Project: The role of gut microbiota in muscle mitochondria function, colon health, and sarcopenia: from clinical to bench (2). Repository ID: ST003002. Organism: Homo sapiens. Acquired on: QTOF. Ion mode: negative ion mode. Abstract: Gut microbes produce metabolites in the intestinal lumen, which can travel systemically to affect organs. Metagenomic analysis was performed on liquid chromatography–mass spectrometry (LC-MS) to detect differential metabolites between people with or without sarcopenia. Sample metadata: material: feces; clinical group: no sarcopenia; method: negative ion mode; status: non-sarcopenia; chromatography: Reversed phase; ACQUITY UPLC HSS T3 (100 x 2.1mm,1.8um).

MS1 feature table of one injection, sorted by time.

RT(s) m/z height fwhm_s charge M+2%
479 768.861 3.5e2 29 - -
479 520.262 3.0e2 2 - -
480 218.082 1.2e3 3 - -
480 241.217 1.0e3 7 - -
480 877.528 6.8e2 5 - -
480 539.188 5.0e2 5 - -
480 464.150 4.7e2 3 - -
480 578.142 7.5e2 3 - -
480 402.150 3.3e2 4 - -
481 463.305 3.8e2 3 - -
481 770.861 3.2e2 11 - -
481 244.199 3.9e2 10 - -
482 736.379 4.2e2 3 - -
483 172.884 5.0e2 42 - -
483 650.865 3.4e2 22 - -
483 173.013 3.4e2 3 - -
483 143.991 3.2e2 3 - -
483 138.020 2.8e2 3 - -
484 199.902 4.1e2 23 - -
484 101.002 3.3e2 3 - -
484 98.956 2.7e2 7 - -
484 216.855 2.6e2 4 - -
484 119.948 2.5e2 3 - -
486 495.367 5.1e2 3 - -
486 500.311 4.9e2 12 - -
486 197.963 3.6e2 27 - -
486 495.331 3.1e2 4 - -
486 407.327 1.4e3 3 - -
486 513.339 4.9e2 8 - -
486 549.274 3.7e2 4 - -
486 539.244 3.0e2 2 - -
486 495.277 2.5e2 5 - -
487 805.557 1.1e3 3 1 -
487 491.208 1.1e3 2 - -
487 449.242 9.3e2 4 - -
487 552.125 9.1e2 4 - -
487 454.279 8.6e2 3 - -
487 554.122 8.3e2 4 - -
487 473.287 7.8e2 5 - -
487 471.324 7.8e2 3 - -
